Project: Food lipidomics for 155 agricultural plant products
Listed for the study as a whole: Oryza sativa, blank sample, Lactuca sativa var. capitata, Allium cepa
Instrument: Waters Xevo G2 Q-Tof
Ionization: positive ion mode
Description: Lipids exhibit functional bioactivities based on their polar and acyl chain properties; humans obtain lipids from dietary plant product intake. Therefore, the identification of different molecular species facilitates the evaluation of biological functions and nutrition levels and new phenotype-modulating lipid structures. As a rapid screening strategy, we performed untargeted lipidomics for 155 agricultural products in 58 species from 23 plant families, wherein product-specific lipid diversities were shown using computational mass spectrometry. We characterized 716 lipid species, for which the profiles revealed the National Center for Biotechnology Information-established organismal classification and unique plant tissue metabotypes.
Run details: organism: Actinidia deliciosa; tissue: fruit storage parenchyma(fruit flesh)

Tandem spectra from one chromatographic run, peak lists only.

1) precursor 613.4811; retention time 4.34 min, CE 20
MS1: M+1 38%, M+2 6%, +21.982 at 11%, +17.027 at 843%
107.0931 13
121.0997 9
123.1203 12
135.1189 9
143.0892 9
145.0987 11
159.1199 7
176.1526 9
185.1340 12
223.0498 16
259.2107 9
263.2475 7
264.1807 21
331.2157 9
333.2460 14
336.2777 32
339.2628 10
352.3013 8
539.4292 9
544.3994 12
595.4620 8
613.4755 100

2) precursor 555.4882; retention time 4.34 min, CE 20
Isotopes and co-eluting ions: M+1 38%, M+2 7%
160.0758 100
161.0764 11
161.0928 3
177.1033 10
538.4506 3

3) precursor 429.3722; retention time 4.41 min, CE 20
119.0895 9
121.0673 8
136.0921 12
137.0930 5
137.1051 12
163.1046 4
163.1159 11
164.0826 34
165.0915 100
165.0979 35
166.0942 11
166.1021 8
176.0864 3
177.1018 3
185.1212 4
190.0956 3
191.1081 9
191.1184 4
201.1274 4
205.1245 6
215.1437 4
360.2922 4

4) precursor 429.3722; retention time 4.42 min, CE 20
121.0643 5
133.1002 3
137.0951 5
137.1025 10
137.1373 3
149.0930 11
149.1036 9
149.1420 4
163.1120 13
164.0769 19
164.0855 13
165.0932 100
166.0910 19
176.0817 3
177.0908 3
201.1324 7
205.0674 6
205.1193 9
219.1422 4
247.1595 5
248.1621 5
266.9824 4

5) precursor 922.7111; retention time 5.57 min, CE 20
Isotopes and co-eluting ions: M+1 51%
107.0812 21
107.0885 22
119.0839 18
121.0991 26
131.0819 23
133.1002 21
135.1181 17
145.0940 25
147.1166 17
147.1290 29
215.1420 19
275.1983 59
277.2166 22
441.9457 53
593.4026 27
593.4509 35
595.4139 16
595.4620 100
596.4704 33
871.6888 24
873.7219 22
922.7087 23

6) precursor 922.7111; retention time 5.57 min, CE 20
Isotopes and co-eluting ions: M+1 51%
107.0836 17
117.0749 20
133.1032 43
135.1227 30
147.1161 25
159.1108 23
173.1303 27
243.2048 18
259.1827 100
261.2131 36
275.1911 19
315.2241 24
593.4620 43
594.4457 34
595.4647 89
595.4940 78
596.4792 23
596.5107 17
609.4642 18
829.6190 24
871.6381 21
872.7032 17

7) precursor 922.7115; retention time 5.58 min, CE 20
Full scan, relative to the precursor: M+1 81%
105.0710 23
107.0857 32
121.0972 20
121.1045 17
131.0840 20
147.1135 15
148.1608 31
159.1127 16
261.2186 23
261.2303 24
275.1797 18
275.2077 20
315.2256 14
593.4561 48
594.4731 18
595.4709 100
596.4756 42
609.4622 73
870.6432 17
871.6893 35
873.6944 19
887.6687 24

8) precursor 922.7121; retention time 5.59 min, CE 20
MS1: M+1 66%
107.0848 38
131.0841 68
133.1010 44
149.1319 34
159.1165 40
173.1299 84
275.1982 62
315.2405 36
591.4442 34
593.4515 89
594.4648 83
595.4431 70
595.4864 83
596.4624 61
609.4536 100
610.4407 81
731.4985 67
871.6048 77
871.6520 34
871.8682 84
872.6945 69
922.7173 65

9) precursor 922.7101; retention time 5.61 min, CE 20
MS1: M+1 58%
107.0847 34
111.0627 47
121.0989 33
132.0874 49
133.0987 64
145.0972 49
149.1290 45
205.1617 44
259.2028 50
275.2048 63
315.2349 31
409.3031 43
593.4509 97
595.4833 100
596.4709 49
596.4992 31
597.4653 32
609.4467 53
609.4661 91
610.4348 69
871.6918 39
872.6472 39

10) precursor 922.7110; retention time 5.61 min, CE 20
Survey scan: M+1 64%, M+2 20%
121.1007 100
131.0851 27
133.1033 49
135.1152 46
145.1021 39
161.1320 37
173.1324 28
259.1990 25
275.1879 40
275.2018 42
335.2539 28
489.3609 28
591.4105 28
593.4645 32
594.4478 32
595.4707 77
596.4802 45
609.4467 48
610.4404 34
869.6762 25
871.6668 31
872.6636 42

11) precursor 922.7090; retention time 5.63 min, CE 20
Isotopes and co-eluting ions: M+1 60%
119.0872 21
121.0932 19
121.1003 32
124.1209 65
135.1176 29
253.1992 19
275.1988 63
335.2561 27
463.1627 49
471.3587 20
551.4216 18
593.4681 21
594.4369 31
595.4656 81
609.4441 100
610.4608 70
765.5526 23
871.6920 39
872.6604 29
872.7098 21
905.8682 22
922.7140 20

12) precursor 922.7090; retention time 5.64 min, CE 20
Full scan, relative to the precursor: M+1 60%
121.1043 11
125.0874 16
129.0650 9
133.0977 14
147.1193 12
149.1344 10
159.1239 13
259.2077 21
275.1957 30
331.2141 9
335.2558 11
341.3452 9
362.2655 100
379.2779 13
591.4534 14
593.4449 18
595.4445 12
595.4728 43
596.4671 17
610.4478 14
831.6317 37
853.6699 9

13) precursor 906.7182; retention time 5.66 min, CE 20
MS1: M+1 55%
133.1003 17
147.1108 23
159.1173 11
161.1242 18
175.0887 15
175.1436 19
200.1336 10
223.1417 9
259.2067 43
261.2099 18
277.1844 10
317.2371 14
335.2683 17
497.3492 10
593.4565 40
594.4514 33
595.2821 19
595.4689 36
596.4843 24
871.6558 35
871.6943 52
872.6706 100

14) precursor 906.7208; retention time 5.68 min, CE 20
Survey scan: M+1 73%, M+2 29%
111.0813 21
133.0989 15
136.1215 40
149.1328 19
161.1250 15
257.1877 14
259.2002 30
260.2070 14
299.2354 15
315.2246 16
335.2496 18
485.3695 17
593.4457 27
593.4727 32
594.4818 19
595.4755 75
596.4880 26
871.6656 100
871.7044 52
872.6701 70
872.7105 33
873.7034 24

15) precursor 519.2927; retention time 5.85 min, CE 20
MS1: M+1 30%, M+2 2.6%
108.8902 6
121.1028 2
137.1278 2
175.9679 4
175.9766 14
176.9661 6
176.9783 4
177.9736 76
235.8596 3
244.0278 4
244.0415 9
245.0246 4
245.0349 5
246.0361 62
247.0389 9
281.2182 3
313.1156 2
314.0908 5
314.1044 3
324.9808 6
494.9574 6
519.2905 100

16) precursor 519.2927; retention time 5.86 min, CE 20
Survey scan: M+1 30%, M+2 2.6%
136.1230 2
158.0086 1
174.9652 2
175.9722 14
176.9711 4
176.9767 2
177.9727 33
244.0365 7
245.0398 4
246.0299 18
246.0425 23
247.0341 8
247.0565 1
248.0551 3
287.9037 5
312.0782 1
313.0921 9
314.1054 2
315.1053 2
367.1368 1
517.2969 4
519.2892 100

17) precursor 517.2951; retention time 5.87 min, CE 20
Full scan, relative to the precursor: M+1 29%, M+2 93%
174.9619 1
174.9727 1
175.9238 1
175.9640 8
175.9733 21
175.9848 4
176.9549 1
176.9652 5
176.9839 1
177.9606 5
177.9737 37
244.0373 41
245.0220 1
245.0430 3
246.0322 11
246.0444 10
247.0356 3
313.1058 1
314.1025 2
396.1694 1
449.4825 2
517.2880 100

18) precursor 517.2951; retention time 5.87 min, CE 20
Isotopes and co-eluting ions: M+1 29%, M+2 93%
107.0841 2
174.9660 10
175.9747 38
176.9823 3
177.9709 44
178.9755 5
243.0378 3
244.0358 48
245.0439 4
246.0357 51
247.0411 10
311.0862 3
312.1002 3
313.1052 3
314.0916 4
321.9258 7
337.0370 5
380.1255 4
448.9575 4
479.4919 2
515.5757 5
517.2963 100

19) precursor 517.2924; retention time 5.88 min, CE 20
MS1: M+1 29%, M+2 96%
174.9592 3
174.9705 2
175.9097 2
175.9717 57
176.9686 3
177.9743 44
243.0190 2
243.0325 4
244.0354 53
245.0386 15
246.0389 42
247.0471 5
311.0901 2
312.0870 2
312.2703 2
313.0878 6
314.0802 2
314.0950 3
314.1156 2
386.3346 2
460.1372 2
517.2951 100

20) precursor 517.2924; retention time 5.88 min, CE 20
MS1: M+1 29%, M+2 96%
174.9671 2
175.9725 33
176.0659 3
176.9601 8
176.9725 3
177.9729 18
178.9710 5
211.0629 6
243.0246 2
244.0364 28
245.0378 2
246.0374 43
247.0406 3
299.0795 1
311.0973 8
312.0764 1
312.0930 2
313.0990 3
329.6645 1
379.1489 1
414.8777 1
517.2943 100

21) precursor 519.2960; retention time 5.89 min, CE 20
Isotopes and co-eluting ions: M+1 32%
174.9630 1
175.9631 3
175.9731 4
175.9838 2
176.9701 4
176.9796 2
177.9724 33
178.9764 2
244.0332 4
244.0439 2
245.0256 3
245.0393 5
246.0332 53
247.0338 1
247.0455 3
285.0432 6
313.0900 1
313.1038 2
314.1005 4
327.1003 1
517.2926 1
519.2925 100

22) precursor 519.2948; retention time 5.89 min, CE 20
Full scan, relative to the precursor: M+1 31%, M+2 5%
151.1573 3
175.9717 16
175.9802 6
176.9652 7
176.9843 4
177.9678 78
177.9800 38
178.9769 4
244.0368 8
245.0381 11
246.0361 78
313.0846 5
314.0924 5
327.1107 3
329.1100 4
381.1621 8
477.4909 4
517.2644 3
517.2849 9
517.3057 11
517.7883 6
519.3019 100

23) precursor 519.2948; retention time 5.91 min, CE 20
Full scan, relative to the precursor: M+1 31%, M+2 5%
107.0037 2
174.9697 2
175.9698 3
175.9796 10
176.9678 8
177.9739 45
178.9613 13
244.0373 9
245.0124 6
245.0333 7
246.0367 60
247.0376 2
283.1334 1
313.0917 1
314.0374 1
314.1064 4
379.1549 1
380.1598 2
381.1681 2
516.8903 2
517.2770 4
519.2919 100

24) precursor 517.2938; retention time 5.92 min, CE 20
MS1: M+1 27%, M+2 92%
174.9625 3
175.9737 52
176.9609 3
176.9691 3
176.9789 2
177.9715 15
177.9834 6
178.9709 2
243.0221 1
244.0362 42
245.0304 5
245.0446 4
246.0367 54
247.0475 3
311.0819 7
312.0890 2
314.1066 3
325.1014 1
375.8047 1
382.1555 2
515.2308 4
517.2928 100

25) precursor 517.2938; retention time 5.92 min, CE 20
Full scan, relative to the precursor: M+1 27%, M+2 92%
174.9676 4
175.9632 11
175.9749 41
176.9688 2
177.9692 40
229.0126 3
244.0332 40
244.0425 17
245.0195 1
245.0429 7
245.9880 1
246.0315 40
247.0460 1
257.0515 2
311.0713 25
311.0891 3
311.1144 1
312.0982 4
339.1077 2
367.1680 1
379.1667 1
517.2936 100

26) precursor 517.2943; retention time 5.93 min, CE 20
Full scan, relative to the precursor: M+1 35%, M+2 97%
106.9041 1
111.0164 1
174.9686 8
175.9662 7
175.9744 24
176.9698 1
177.9713 33
244.0326 55
245.0381 7
246.0326 45
247.0300 3
311.0825 2
312.1033 1
313.0913 10
465.4020 1
517.2961 100

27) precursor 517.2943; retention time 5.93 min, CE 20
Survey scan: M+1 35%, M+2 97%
174.9639 1
174.9728 1
175.9577 6
175.9742 26
176.0447 1
176.9650 4
177.9680 13
177.9777 23
244.0326 14
244.0434 15
245.0270 2
245.0403 4
245.0625 1
246.0350 17
246.8511 3
247.0320 1
311.0806 2
312.0727 3
313.1064 1
314.1018 3
447.2154 1
517.2935 100

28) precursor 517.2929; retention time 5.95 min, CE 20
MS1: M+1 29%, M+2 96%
115.9110 4
137.1282 2
174.9663 11
175.9729 33
176.9548 6
176.9799 4
177.0855 3
177.9745 39
178.9781 1
178.9884 2
243.0329 2
244.0055 1
244.0357 47
245.0380 4
246.0322 27
246.0442 20
247.0416 4
311.0777 2
311.1067 2
312.1049 2
313.1026 6
517.2933 100

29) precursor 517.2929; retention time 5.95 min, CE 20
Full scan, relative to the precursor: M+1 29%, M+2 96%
119.0752 1
137.0996 1
151.0531 1
175.9753 38
176.8491 1
176.9637 4
176.9718 3
177.9729 28
185.0784 2
243.0167 3
243.0349 4
244.0333 29
245.0374 3
246.0326 29
246.0431 16
247.0423 2
247.0535 1
311.0970 3
325.1052 2
339.0725 1
381.1458 2
517.2947 100

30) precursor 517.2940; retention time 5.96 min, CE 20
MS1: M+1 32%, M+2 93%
107.0864 3
137.1290 3
174.9684 11
175.9674 45
175.9781 60
177.9425 5
177.9757 74
185.0958 3
244.0282 35
244.0384 100
245.0406 4
246.0367 62
257.0412 4
281.0586 3
281.1383 6
299.0717 3
311.0992 16
312.0986 5
313.0898 13
313.1042 4
314.0927 9
379.6809 3
